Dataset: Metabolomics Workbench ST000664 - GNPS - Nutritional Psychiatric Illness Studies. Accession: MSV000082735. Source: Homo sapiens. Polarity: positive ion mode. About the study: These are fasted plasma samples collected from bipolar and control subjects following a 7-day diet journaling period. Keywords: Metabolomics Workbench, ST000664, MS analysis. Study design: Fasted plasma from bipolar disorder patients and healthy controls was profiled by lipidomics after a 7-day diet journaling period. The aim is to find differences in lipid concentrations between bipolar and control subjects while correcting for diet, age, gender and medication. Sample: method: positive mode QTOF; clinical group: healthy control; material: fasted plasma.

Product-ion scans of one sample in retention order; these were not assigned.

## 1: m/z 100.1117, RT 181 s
strong (>30%): 55.057 83.087 100.114
weak (<5%): 53.041

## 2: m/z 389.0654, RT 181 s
strong (>30%): 116.968 195.036
medium (5-30%): 371.054 389.066
weak (<5%): 134.978

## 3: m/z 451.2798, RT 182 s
strong (>30%): 59.063 304.867 390.969 415.350 451.285
medium (5-30%): 151.113 153.096 195.040 214.952 257.122 284.264 391.363 434.323
weak (<5%): 154.930 328.971

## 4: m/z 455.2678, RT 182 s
strong (>30%): 321.211 455.270
medium (5-30%): 261.117 339.225 395.248
weak (<5%): 149.020 195.039 232.981 420.351

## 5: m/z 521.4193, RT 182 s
strong (>30%): 195.038 503.410 504.407 521.426
medium (5-30%): 81.073 97.103 178.115 185.073 187.151 223.182 224.175 280.246 356.260 387.237 461.263 468.390 468.421 486.405 486.491 504.428
weak (<5%): 95.084 223.163 251.200 252.208 299.258 349.317

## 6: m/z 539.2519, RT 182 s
strong (>30%): 477.254 522.425 539.254
medium (5-30%): 129.054 159.082 175.009 184.083 223.169 224.165 231.077 371.053 374.938 374.968 403.213 418.943 479.006 483.198 497.095 504.404 504.434 504.458 521.395 522.387
weak (<5%): 107.045 159.073 189.138 322.973 479.251

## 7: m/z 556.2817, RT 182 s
strong (>30%): 373.106 539.252
medium (5-30%): 159.080 223.066 225.057 231.072 267.001 269.001 281.053 355.066 357.064 371.098 372.098 483.199 539.140 539.448 556.279
weak (<5%): 107.051 175.021 207.028 209.030 279.238 282.058 283.047 356.063 356.081

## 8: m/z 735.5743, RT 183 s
strong (>30%): 379.281 673.396
medium (5-30%): 625.469 675.385 675.425

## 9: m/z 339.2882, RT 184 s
strong (>30%): 98.977 158.999 195.040
medium (5-30%): 69.074 95.082 114.961 171.023 177.042 180.976 196.918 219.007 219.017 219.031 219.055 227.083 237.030 256.964 256.980 274.968 274.990 279.043 279.063 279.232
weak (<5%): 176.966 267.165 279.017

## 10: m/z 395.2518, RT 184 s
strong (>30%): 201.045 321.223 335.050
medium (5-30%): 59.067 116.971 140.983 153.982 233.985 256.967 292.950 294.007 321.202 335.230 395.258
weak (<5%): 98.940 274.937

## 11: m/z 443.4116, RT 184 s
strong (>30%): 407.384
medium (5-30%): 83.087 97.104 111.077 111.119 161.131 213.190 221.188 241.207 249.215 249.242 283.254 283.270 323.001 323.220 339.001 339.009 383.003 389.364 389.381 408.343 408.360
weak (<5%): 69.072 100.112 135.115 425.385

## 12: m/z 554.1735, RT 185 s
strong (>30%): 355.070 371.100
medium (5-30%): 207.034 223.064 267.001 281.049 297.079 341.018 419.184 519.128 537.155 554.170
weak (<5%): 250.962 268.981 285.007 445.127 503.100 537.430

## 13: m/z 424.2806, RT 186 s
strong (>30%): 237.147 424.283
medium (5-30%): 96.991 149.024 222.128 239.147 266.151 389.340 407.322 422.270
weak (<5%): 89.062 95.083 100.113 115.080 133.090 149.016 149.038 153.000 239.163 364.200 377.141 407.348 411.371

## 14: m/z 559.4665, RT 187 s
strong (>30%): 559.465
medium (5-30%): 541.474
weak (<5%): 59.063 145.093 174.086 195.030 199.151 321.216 321.238 365.149 455.270 485.255 499.239 523.384 541.456

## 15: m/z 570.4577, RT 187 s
strong (>30%): 377.339 517.459 535.463 553.471 570.453
medium (5-30%): 133.088 371.231 405.354 419.360 499.442 499.462 517.338
weak (<5%): 121.105 135.120 177.118 206.164 221.167 279.230 327.190 371.252 376.136 403.366 408.311 478.165 499.425 535.501 553.401 553.425

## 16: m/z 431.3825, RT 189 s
strong (>30%): 195.036 237.084
medium (5-30%): 116.968 134.977 237.115 312.306 321.206
weak (<5%): 152.989 193.158

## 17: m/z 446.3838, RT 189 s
strong (>30%): 59.063 446.388
medium (5-30%): 60.065 281.252 299.259 429.398
weak (<5%): 97.101 281.232 313.281 327.296

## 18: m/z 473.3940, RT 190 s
strong (>30%): 88.075 195.035
medium (5-30%): 59.062 116.970 237.093 244.189 279.088 279.110 411.964 438.324 456.339

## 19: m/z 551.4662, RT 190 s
strong (>30%): 195.037 533.450 551.462
medium (5-30%): 59.064 116.969 141.049 253.081 431.164 491.178 497.445 533.485 534.280
weak (<5%): 307.259

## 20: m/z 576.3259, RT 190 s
strong (>30%): 119.084 195.038 531.278 558.447 558.472 576.334
medium (5-30%): 147.114 179.204 404.353 462.377 516.194 522.425 540.446 557.461 558.505 559.463
weak (<5%): 294.136 307.117 321.217

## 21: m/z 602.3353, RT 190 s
strong (>30%): 221.174 250.173 408.311
medium (5-30%): 217.014 266.176 362.302 408.283 541.963 584.451
weak (<5%): 217.027 408.350

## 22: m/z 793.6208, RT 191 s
strong (>30%): 599.467
medium (5-30%): 733.399
weak (<5%): 599.401 607.785 673.395 793.618

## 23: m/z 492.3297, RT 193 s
strong (>30%): 307.111 363.172 419.235 475.292
medium (5-30%): 100.115 163.016 195.033 237.083 251.044 267.939 320.336 354.983 363.138 369.000 369.046 411.103 433.281 475.330 475.348
weak (<5%): 83.087 417.887 432.228

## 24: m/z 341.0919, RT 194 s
strong (>30%): 341.094
medium (5-30%): 59.063 152.065 165.072 167.086 215.004 229.042 247.055 323.227
weak (<5%): 71.086

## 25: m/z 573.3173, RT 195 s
strong (>30%): 161.133 195.036 217.018 555.440 556.441
medium (5-30%): 116.966 278.215 295.215 379.270 409.302 439.237 473.383 513.207 532.232 532.249 556.316 556.471 571.626
weak (<5%): 119.081 152.989 511.169 538.498

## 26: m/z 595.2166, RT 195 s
strong (>30%): 401.193 560.475 578.487
medium (5-30%): 279.235 289.064 392.360 406.376 542.436 542.461 559.466
weak (<5%): 171.108 265.218 280.228 404.363 405.361 419.390 450.348 524.451 542.478 559.501 577.482

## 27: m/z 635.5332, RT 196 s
strong (>30%): 635.528
medium (5-30%): 59.063 329.241 355.219
weak (<5%): 177.088 195.027 217.017 232.979 293.000 293.012 351.053 353.201 373.236 441.268 441.324 441.991 471.232 487.301 509.317 517.237 517.256 517.282 575.236 575.273 575.305 599.428 618.004 633.469

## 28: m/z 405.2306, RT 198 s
strong (>30%): 405.229
medium (5-30%): 195.035 314.279 323.222 341.235 345.215 370.303 388.318
weak (<5%): 59.062 81.072 97.103 116.969 149.140 173.134 211.143 217.020 245.201 263.276 279.228 327.285 345.304 346.013 363.218 364.085 364.230 370.331 387.321 387.380

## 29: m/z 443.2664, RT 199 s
strong (>30%): 309.210 323.226
medium (5-30%): 327.218 341.236 383.246
weak (<5%): 324.216 401.254

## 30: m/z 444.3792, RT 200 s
strong (>30%): 59.063 444.378
medium (5-30%): 310.211 324.229
weak (<5%): 323.229

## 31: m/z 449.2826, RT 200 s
strong (>30%): 367.283 389.258 449.283
medium (5-30%): 104.991 195.035 254.997 315.222 372.095 432.324
weak (<5%): 59.064 414.341

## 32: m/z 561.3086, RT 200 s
strong (>30%): 217.017
medium (5-30%): 367.284 561.306
weak (<5%): 543.475

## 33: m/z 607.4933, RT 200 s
strong (>30%): 323.232 547.250
medium (5-30%): 59.063 195.031 195.046 217.015 218.021 262.983 309.121 322.189 341.218 341.232 367.287 413.267 414.963 487.229 495.262 545.243 547.400
weak (<5%): 473.227

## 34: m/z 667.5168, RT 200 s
strong (>30%): 323.227 667.518
medium (5-30%): 309.210 341.239 383.255 473.356 607.484 607.520 625.509
weak (<5%): 217.014 327.224 341.258 383.239 393.257 563.229 563.249 609.729 650.550

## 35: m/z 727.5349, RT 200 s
strong (>30%): 667.516
medium (5-30%): 309.210 323.231 383.251 443.263 607.496 727.542
weak (<5%): 441.991

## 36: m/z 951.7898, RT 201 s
strong (>30%): 667.508 667.534
medium (5-30%): 323.228 383.250 607.481 607.513 665.340 685.504 685.542 891.750
weak (<5%): 381.091 607.504 891.600

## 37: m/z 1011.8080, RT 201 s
strong (>30%): 667.523 1011.798
medium (5-30%): 327.228 383.241 635.497 667.378 667.554 727.537
weak (<5%): 667.451 726.241 727.516

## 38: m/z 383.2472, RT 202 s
strong (>30%): 323.226
medium (5-30%): 260.972 322.979 341.236
weak (<5%): 81.073 135.113 157.103 218.953 239.183 324.231 366.264

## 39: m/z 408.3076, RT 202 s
strong (>30%): 221.176 250.178 408.308
medium (5-30%): 81.020 94.028 150.089 164.104 178.120 192.134 206.151 220.168 248.161 249.172 266.173 294.166 362.306
weak (<5%): 222.185 236.161

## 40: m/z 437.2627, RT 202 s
strong (>30%): 59.062 256.961 316.971 377.055 437.267
medium (5-30%): 88.086 98.978 149.016 195.029 195.041 214.947 256.974 304.899 419.341
weak (<5%): 121.100

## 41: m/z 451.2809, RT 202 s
strong (>30%): 342.308 416.342
medium (5-30%): 341.306 434.357
weak (<5%): 59.062 131.068 415.338 433.351

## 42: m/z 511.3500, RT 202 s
strong (>30%): 59.062 195.028 390.964 390.979 450.982
medium (5-30%): 59.067 217.014 347.244 407.299

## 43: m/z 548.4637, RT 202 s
strong (>30%): 531.273 531.430 548.466
medium (5-30%): 119.086 251.199 263.127 279.231 307.120 397.208 488.225 531.453
weak (<5%): 81.070 133.064 233.197 235.147 245.115 393.315 434.783 488.041 533.356

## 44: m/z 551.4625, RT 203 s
strong (>30%): 357.355
medium (5-30%): 217.015 356.339 356.357 357.380 391.362 515.444 533.471 534.482
weak (<5%): 195.032 491.230

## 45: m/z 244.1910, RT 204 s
strong (>30%): 163.150 181.160 227.164 244.189
medium (5-30%): 55.058 59.065 67.056 69.070 81.072 82.998 83.086 86.059 93.068 95.086 97.101 101.011 107.086 121.101 123.118 125.098 135.117 143.056 198.185 209.153 209.179 226.178 227.121 227.133

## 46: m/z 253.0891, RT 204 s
strong (>30%): 59.063 116.968 195.036
medium (5-30%): 134.979 253.087

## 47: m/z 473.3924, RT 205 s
strong (>30%): 88.078 195.037 237.079 279.096
medium (5-30%): 59.063 116.967 198.202 232.986 256.962 279.077 279.084 413.256
weak (<5%): 390.966

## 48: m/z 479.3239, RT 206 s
strong (>30%): 59.063 479.326
medium (5-30%): 100.114 195.037 298.130 315.011 396.995 461.401
weak (<5%): 193.097 196.039 196.047 332.992 443.389

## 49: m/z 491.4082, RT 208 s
strong (>30%): 59.062 431.238
medium (5-30%): 100.111 195.029 409.277 409.300 431.204 431.265 431.408 433.267 433.357

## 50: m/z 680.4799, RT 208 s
strong (>30%): 607.392 663.451
medium (5-30%): 439.208 495.267 551.312 551.337 617.378 618.385 620.449 680.474

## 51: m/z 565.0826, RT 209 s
strong (>30%): 371.054
medium (5-30%): 116.965 195.037 268.950 329.010
weak (<5%): 311.000 353.042 547.510
